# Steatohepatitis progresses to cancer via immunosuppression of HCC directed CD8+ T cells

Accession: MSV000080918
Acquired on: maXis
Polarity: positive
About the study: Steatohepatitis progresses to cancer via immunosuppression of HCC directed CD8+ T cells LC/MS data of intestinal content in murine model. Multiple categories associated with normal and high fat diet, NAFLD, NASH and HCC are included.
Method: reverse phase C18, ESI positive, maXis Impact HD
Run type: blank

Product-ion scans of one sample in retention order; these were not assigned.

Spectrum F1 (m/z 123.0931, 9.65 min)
m/z, height
105.072, 488
107.062, 439
123.093, 1000

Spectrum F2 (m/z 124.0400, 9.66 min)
m/z, height
96.072, 75
124.040, 1000

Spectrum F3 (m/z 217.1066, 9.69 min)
m/z, height
90.977, 53
131.002, 99
136.928, 71
149.017, 78
157.053, 102
159.012, 59
172.023, 47
217.107, 1000

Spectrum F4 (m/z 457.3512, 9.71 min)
m/z, height
136.935, 85
242.056, 88
304.805, 85
313.006, 132
313.283, 110
331.215, 129
371.956, 101
404.324, 88
413.247, 94
413.316, 116
426.286, 113
435.314, 91
450.296, 91
457.351, 1000

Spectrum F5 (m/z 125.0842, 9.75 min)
m/z, height
83.059, 267
84.957, 192
96.050, 192
102.959, 217
125.083, 1000

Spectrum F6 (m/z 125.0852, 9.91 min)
m/z, height
84.045, 310
84.960, 336
115.964, 250
116.963, 302
119.060, 181
125.082, 1000

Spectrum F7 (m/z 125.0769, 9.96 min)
m/z, height
80.048, 475
81.054, 150
84.958, 225
96.043, 217
108.045, 133
123.124, 250
125.080, 1000

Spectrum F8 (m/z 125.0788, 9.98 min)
m/z, height
80.047, 1000
83.059, 455
84.962, 546
98.019, 705
116.976, 614

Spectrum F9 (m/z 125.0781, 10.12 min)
m/z, height
78.033, 161
84.961, 95
107.058, 231
116.967, 156
125.081, 1000

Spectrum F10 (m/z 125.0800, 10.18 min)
m/z, height
108.044, 121
116.970, 110
120.981, 110
125.078, 1000

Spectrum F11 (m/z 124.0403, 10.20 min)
m/z, height
123.056, 186
123.092, 189
124.040, 1000
124.087, 420

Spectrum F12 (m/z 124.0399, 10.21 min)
m/z, height
96.042, 11
124.041, 1000

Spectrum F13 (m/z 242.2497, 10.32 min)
m/z, height
78.961, 122
84.085, 206
149.017, 55
158.965, 68
163.152, 68
172.982, 93
175.036, 74
186.182, 84
188.141, 125
206.929, 100
224.240, 84
231.055, 42
242.251, 1000

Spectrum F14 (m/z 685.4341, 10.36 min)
m/z, height
184.076, 104
262.254, 72
285.231, 87
313.200, 87
334.133, 122
367.969, 81
400.915, 70
413.314, 90
413.811, 81
456.260, 104
496.273, 75
526.292, 75
664.594, 67
685.431, 1000

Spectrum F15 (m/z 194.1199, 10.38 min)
m/z, height
135.045, 462
136.049, 99
169.960, 63
178.107, 79
194.117, 1000

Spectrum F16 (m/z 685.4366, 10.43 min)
m/z, height
134.105, 50
184.077, 125
311.263, 72
329.330, 50
350.010, 52
358.142, 68
367.982, 72
368.186, 39
426.277, 54
547.825, 47
564.831, 47
635.636, 48
683.397, 45
685.438, 1000

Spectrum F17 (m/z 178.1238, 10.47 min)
m/z, height
95.026, 65
119.050, 157
136.046, 53
137.035, 68
154.935, 80
155.972, 104
178.125, 1000

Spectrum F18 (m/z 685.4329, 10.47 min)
m/z, height
120.083, 44
149.062, 42
184.078, 75
226.072, 56
384.148, 31
413.819, 51
483.313, 35
505.789, 34
534.304, 34
575.126, 40
641.019, 35
683.327, 32
683.543, 31
685.437, 1000

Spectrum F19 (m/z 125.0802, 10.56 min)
m/z, height
80.049, 1000
84.949, 406
97.090, 565
115.966, 319

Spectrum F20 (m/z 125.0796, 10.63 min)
m/z, height
78.031, 862
83.058, 1000
115.966, 655
116.967, 724

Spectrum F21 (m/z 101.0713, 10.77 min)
m/z, height
97.008, 43
101.072, 1000

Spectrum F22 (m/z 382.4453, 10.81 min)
m/z, height
81.069, 50
158.027, 89
163.013, 80
183.020, 58
184.079, 89
199.004, 86
271.115, 47
285.178, 105
331.217, 64
339.169, 42
340.162, 47
358.190, 47
365.308, 86
382.444, 1000

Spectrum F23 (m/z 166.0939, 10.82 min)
m/z, height
120.081, 65
124.085, 156
126.096, 122
144.000, 109
148.087, 96
166.097, 1000

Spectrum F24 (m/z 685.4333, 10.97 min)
m/z, height
163.148, 29
208.892, 29
266.827, 21
278.057, 21
281.265, 27
284.208, 23
384.142, 25
476.875, 26
575.403, 28
663.231, 25
665.475, 22
665.624, 26
682.619, 22
685.432, 1000

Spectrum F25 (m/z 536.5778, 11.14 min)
m/z, height
124.041, 16
282.284, 58
284.299, 108
326.339, 19
329.219, 24
372.281, 20
372.752, 17
403.769, 19
410.771, 21
432.002, 19
478.341, 29
533.208, 20
534.364, 17
536.576, 1000

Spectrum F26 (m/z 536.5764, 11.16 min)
m/z, height
102.074, 30
164.796, 26
176.029, 23
218.968, 36
264.272, 42
270.319, 26
282.279, 53
284.288, 46
299.310, 28
355.075, 29
386.255, 40
411.771, 36
430.168, 31
536.576, 1000

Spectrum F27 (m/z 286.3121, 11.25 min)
m/z, height
116.962, 895
118.968, 289
203.120, 526
224.867, 395
233.903, 684
238.881, 553
243.878, 553
253.909, 395
263.892, 553
284.302, 1000

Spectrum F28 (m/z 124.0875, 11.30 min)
m/z, height
84.026, 19
124.087, 1000

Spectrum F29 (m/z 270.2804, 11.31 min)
m/z, height
83.085, 40
84.080, 52
139.998, 32
145.002, 43
159.003, 34
185.970, 57
216.122, 49
229.101, 52
254.260, 31
270.282, 1000

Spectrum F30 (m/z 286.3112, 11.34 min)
m/z, height
85.099, 146
116.973, 62
176.122, 87
235.225, 49
261.895, 46
262.203, 36
263.894, 62
275.259, 51
281.895, 72
284.292, 54
286.314, 1000

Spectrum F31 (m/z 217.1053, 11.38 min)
m/z, height
80.945, 105
144.113, 79
147.082, 92
148.090, 41
153.957, 76
159.068, 73
200.978, 83
217.103, 1000

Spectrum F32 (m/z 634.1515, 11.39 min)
m/z, height
86.094, 157
223.068, 126
228.041, 126
281.059, 197
287.014, 162
302.054, 206
342.015, 139
359.072, 157
372.110, 175
374.112, 197
448.123, 144
468.505, 144
585.900, 130
634.144, 1000

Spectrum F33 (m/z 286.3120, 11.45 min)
m/z, height
84.089, 91
145.975, 91
199.101, 125
228.891, 72
239.174, 110
240.136, 114
242.161, 83
251.906, 80
269.162, 80
269.212, 102
280.913, 76
281.921, 83
284.298, 386
286.314, 1000

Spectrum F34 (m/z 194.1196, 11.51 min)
m/z, height
135.042, 269
194.120, 1000

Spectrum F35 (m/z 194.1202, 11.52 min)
m/z, height
89.059, 82
135.046, 235
169.959, 98
194.118, 1000

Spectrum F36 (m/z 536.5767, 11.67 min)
m/z, height
128.112, 19
256.260, 29
282.283, 31
284.295, 116
305.132, 36
473.318, 53
487.768, 17
490.175, 18
495.301, 434
496.306, 182
497.309, 34
534.366, 18
536.576, 1000

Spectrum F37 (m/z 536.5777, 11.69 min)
m/z, height
284.294, 103
285.298, 35
361.194, 58
362.205, 39
495.299, 603
496.304, 202
497.299, 27
526.064, 38
536.576, 1000

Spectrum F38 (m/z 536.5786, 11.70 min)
m/z, height
282.286, 38
284.296, 117
285.297, 25
361.188, 32
471.092, 21
474.327, 22
495.244, 30
495.303, 479
496.300, 150
536.577, 1000

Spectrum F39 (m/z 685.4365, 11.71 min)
m/z, height
184.072, 90
254.943, 44
296.937, 32
350.249, 35
429.399, 35
449.448, 37
521.192, 34
599.958, 41
611.171, 51
626.863, 35
665.446, 50
666.500, 43
682.706, 46
685.435, 1000

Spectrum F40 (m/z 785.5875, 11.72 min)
m/z, height
184.075, 1000
185.078, 43
781.558, 70
782.567, 160
783.570, 56
785.590, 85

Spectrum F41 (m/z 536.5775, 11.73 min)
m/z, height
282.290, 23
284.298, 75
337.198, 18
348.736, 16
359.126, 14
361.197, 34
362.959, 20
399.765, 16
425.203, 21
458.708, 14
495.302, 213
496.311, 71
534.548, 18
536.576, 1000

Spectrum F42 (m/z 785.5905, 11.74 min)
m/z, height
125.001, 44
146.983, 42
184.075, 1000
185.079, 49
781.559, 61
782.569, 126
783.573, 44
785.593, 74

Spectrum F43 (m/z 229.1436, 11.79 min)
m/z, height
145.960, 112
149.070, 107
181.103, 102
184.882, 54
186.977, 83
187.123, 141
189.112, 122
189.129, 117
229.141, 1000

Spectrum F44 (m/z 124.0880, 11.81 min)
m/z, height
78.029, 15
80.050, 15
115.965, 14
122.026, 26
124.088, 1000

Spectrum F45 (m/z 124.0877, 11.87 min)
m/z, height
83.060, 11
124.087, 1000

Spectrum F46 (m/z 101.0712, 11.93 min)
m/z, height
98.007, 179
101.071, 1000

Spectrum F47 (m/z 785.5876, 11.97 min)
m/z, height
184.075, 1000
781.553, 64
782.567, 91
783.568, 40
785.587, 132

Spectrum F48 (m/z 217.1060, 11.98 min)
m/z, height
161.932, 81
177.100, 113
187.013, 48
192.947, 129
199.128, 97
201.115, 101
217.105, 1000

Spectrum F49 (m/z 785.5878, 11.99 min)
m/z, height
125.001, 40
184.075, 1000
185.079, 62
781.554, 57
782.566, 94
785.591, 142

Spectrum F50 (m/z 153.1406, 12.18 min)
m/z, height
98.071, 63
113.072, 148
124.087, 130
153.140, 1000

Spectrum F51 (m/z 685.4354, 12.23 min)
m/z, height
101.099, 29
111.088, 36
125.069, 28
131.064, 28
137.062, 24
155.109, 26
184.072, 29
224.990, 28
299.122, 24
325.277, 33
361.088, 34
583.114, 23
639.528, 26
685.436, 1000

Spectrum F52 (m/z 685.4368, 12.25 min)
m/z, height
147.122, 49
184.035, 64
184.075, 58
228.043, 29
262.262, 34
300.259, 25
332.383, 49
352.290, 35
357.049, 27
385.396, 30
508.333, 25
664.476, 26
682.633, 39
685.432, 1000

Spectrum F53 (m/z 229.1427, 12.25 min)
m/z, height
119.972, 123
128.065, 61
141.996, 110
149.065, 80
158.094, 46
163.964, 77
202.894, 58
212.132, 86
217.141, 55
229.141, 1000

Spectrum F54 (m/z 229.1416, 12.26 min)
m/z, height
119.086, 68
119.974, 44
142.998, 96
145.959, 68
148.083, 55
173.073, 96
176.125, 55
186.952, 66
205.003, 49
229.143, 1000

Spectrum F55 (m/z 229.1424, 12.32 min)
m/z, height
119.970, 93
150.068, 86
155.971, 93
163.104, 113
182.125, 70
184.883, 96
186.945, 60
187.102, 90
187.982, 73
210.150, 96
223.051, 43
229.142, 1000

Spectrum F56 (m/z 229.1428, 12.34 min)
m/z, height
119.974, 51
130.975, 85
165.118, 91
173.074, 69
181.971, 66
182.897, 76
184.872, 66
184.890, 54
200.973, 48
211.129, 69
214.108, 94
229.145, 1000

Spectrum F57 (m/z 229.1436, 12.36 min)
m/z, height
134.073, 43
148.089, 196
166.976, 93
181.978, 75
181.999, 79
184.892, 114
189.116, 82
190.097, 93
212.054, 57
229.145, 1000

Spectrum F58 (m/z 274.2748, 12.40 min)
m/z, height
97.885, 145
111.117, 88
132.056, 141
162.089, 96
214.099, 129
230.015, 88
230.105, 84
230.141, 100
251.919, 88
257.268, 64
274.273, 1000

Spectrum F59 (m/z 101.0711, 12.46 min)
m/z, height
87.237, 39
101.071, 1000

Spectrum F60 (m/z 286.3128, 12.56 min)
m/z, height
116.970, 75
230.878, 97
239.884, 108
240.727, 75
243.847, 79
251.918, 168
261.894, 172
263.893, 93
263.972, 122
279.897, 86
281.910, 122
284.306, 140
284.808, 79
286.310, 1000

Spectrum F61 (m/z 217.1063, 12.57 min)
m/z, height
90.978, 86
109.074, 56
133.079, 67
133.928, 113
135.925, 62
151.945, 51
153.935, 48
174.946, 38
175.105, 86
177.090, 73
184.110, 67
201.107, 48
217.106, 1000

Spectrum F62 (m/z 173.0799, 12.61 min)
m/z, height
130.062, 73
132.078, 76
133.930, 55
171.093, 78
173.079, 1000

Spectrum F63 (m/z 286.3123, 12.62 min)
m/z, height
159.096, 76
210.886, 62
220.847, 90
220.875, 83
233.900, 83
238.857, 69
238.875, 73
239.243, 86
261.891, 201
263.887, 69
281.899, 76
284.285, 131
284.332, 183
286.312, 1000

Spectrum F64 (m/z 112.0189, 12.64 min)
m/z, height
88.003, 341
88.061, 93
89.001, 1000
97.007, 682
98.007, 876
100.012, 442
101.010, 225
106.015, 667
107.012, 450
109.019, 341
112.018, 395

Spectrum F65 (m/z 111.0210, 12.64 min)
m/z, height
88.006, 604
97.010, 1000
100.013, 520
106.015, 582
109.021, 264

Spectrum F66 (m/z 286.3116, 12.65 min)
m/z, height
80.947, 126
116.971, 99
124.088, 95
126.966, 107
215.880, 99
229.094, 95
230.149, 107
238.888, 134
244.888, 130
251.910, 174
261.896, 186
263.903, 115
279.910, 202
286.315, 1000

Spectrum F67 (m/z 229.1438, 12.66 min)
m/z, height
90.974, 55
128.060, 40
144.995, 51
145.956, 94
149.068, 42
160.032, 40
174.064, 35
187.103, 61
189.115, 75
193.130, 50
214.110, 31
229.144, 1000

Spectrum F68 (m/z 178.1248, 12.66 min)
m/z, height
91.054, 52
116.970, 86
119.049, 120
120.056, 80
123.085, 139
155.923, 52
171.948, 65
178.125, 1000

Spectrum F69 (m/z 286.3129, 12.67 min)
m/z, height
126.971, 77
165.118, 74
195.873, 85
220.880, 146
222.861, 80
228.896, 132
243.830, 88
244.126, 83
260.919, 83
261.887, 83
263.884, 77
279.911, 118
281.885, 77
286.311, 1000

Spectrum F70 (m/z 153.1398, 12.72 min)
m/z, height
83.061, 53
153.140, 1000

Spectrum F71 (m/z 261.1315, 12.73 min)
m/z, height
188.051, 56
201.081, 113
201.107, 130
205.123, 67
215.083, 63
238.881, 49
238.998, 49
259.168, 46
261.135, 1000

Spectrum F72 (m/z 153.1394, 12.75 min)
m/z, height
111.053, 72
113.081, 45
153.141, 1000

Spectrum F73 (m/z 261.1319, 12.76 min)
m/z, height
147.078, 93
151.052, 98
159.116, 132
189.174, 122
199.100, 137
204.892, 63
205.122, 54
216.962, 122
217.170, 112
217.900, 68
233.897, 73
261.132, 1000

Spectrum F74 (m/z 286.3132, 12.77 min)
m/z, height
85.104, 91
190.098, 112
215.894, 97
228.897, 124
243.909, 118
251.908, 76
259.150, 88
261.892, 373
262.897, 85
264.889, 91
265.890, 103
279.906, 146
281.904, 94
286.311, 1000

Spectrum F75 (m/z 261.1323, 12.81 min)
m/z, height
136.084, 102
147.078, 95
162.103, 125
238.000, 106
238.999, 95
245.230, 72
261.135, 1000

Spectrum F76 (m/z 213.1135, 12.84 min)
m/z, height
130.085, 191
168.076, 79
169.077, 90
172.092, 65
195.134, 155
213.113, 1000

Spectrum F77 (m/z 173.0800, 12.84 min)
m/z, height
130.068, 157
154.056, 58
168.993, 43
173.079, 1000

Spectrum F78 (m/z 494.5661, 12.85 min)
m/z, height
115.079, 24
155.187, 20
162.054, 19
187.038, 74
191.043, 25
213.997, 19
247.206, 22
270.275, 19
296.089, 23
375.946, 25
447.240, 23
453.336, 107
456.313, 24
494.566, 1000

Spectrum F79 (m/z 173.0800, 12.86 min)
m/z, height
86.061, 36
128.108, 27
130.061, 267
173.079, 1000

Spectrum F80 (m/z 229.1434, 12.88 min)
m/z, height
107.061, 29
145.960, 30
148.088, 25
163.967, 63
176.089, 40
181.974, 27
184.887, 46
186.955, 32
188.131, 45
202.128, 61
213.146, 49
229.144, 1000

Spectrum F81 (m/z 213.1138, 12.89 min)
m/z, height
130.087, 300
131.091, 75
144.955, 62
180.057, 38
197.024, 112
213.115, 1000

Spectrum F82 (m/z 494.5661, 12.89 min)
m/z, height
142.939, 26
149.140, 25
174.991, 20
187.035, 78
350.347, 25
431.372, 18
432.379, 16
448.251, 24
453.332, 114
454.339, 18
455.339, 16
475.750, 19
489.796, 24
494.567, 1000

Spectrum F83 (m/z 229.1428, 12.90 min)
m/z, height
90.976, 44
119.980, 108
145.952, 48
146.951, 35
147.958, 58
160.131, 46
163.968, 94
167.063, 41
172.112, 39
181.975, 58
186.989, 85
211.106, 48
211.170, 62
229.142, 1000

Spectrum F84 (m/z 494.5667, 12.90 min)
m/z, height
184.890, 19
186.992, 24
187.038, 46
254.289, 21
265.079, 23
298.121, 22
331.202, 24
378.823, 20
424.215, 24
453.333, 102
454.343, 31
455.333, 27
492.560, 38
494.566, 1000

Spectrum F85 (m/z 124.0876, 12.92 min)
m/z, height
112.017, 11
124.087, 1000

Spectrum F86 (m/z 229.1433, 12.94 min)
m/z, height
109.105, 60
118.964, 53
119.985, 85
146.057, 48
148.087, 67
150.075, 92
163.967, 37
184.891, 94
186.972, 76
188.117, 41
189.112, 85
201.149, 48
229.143, 1000

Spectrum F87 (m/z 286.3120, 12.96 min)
m/z, height
85.103, 152
90.977, 117
115.969, 78
116.970, 102
228.883, 129
233.908, 86
243.885, 188
246.133, 94
253.903, 86
255.872, 125
261.893, 402
262.003, 98
279.915, 121
286.314, 1000

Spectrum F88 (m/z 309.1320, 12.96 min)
m/z, height
124.086, 58
139.065, 112
172.980, 83
184.200, 87
229.133, 83
237.109, 79
245.076, 79
261.178, 91
263.199, 125
278.135, 104
293.141, 75
307.157, 87
307.192, 183
309.134, 1000

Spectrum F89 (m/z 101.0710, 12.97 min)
m/z, height
100.075, 219
100.111, 44
101.071, 1000

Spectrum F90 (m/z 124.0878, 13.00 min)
m/z, height
83.059, 8
124.088, 1000

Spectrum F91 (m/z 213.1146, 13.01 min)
m/z, height
116.074, 102
130.088, 242
170.078, 184
173.095, 49
174.121, 107
183.078, 90
188.930, 74
194.097, 98
195.136, 111
213.115, 1000
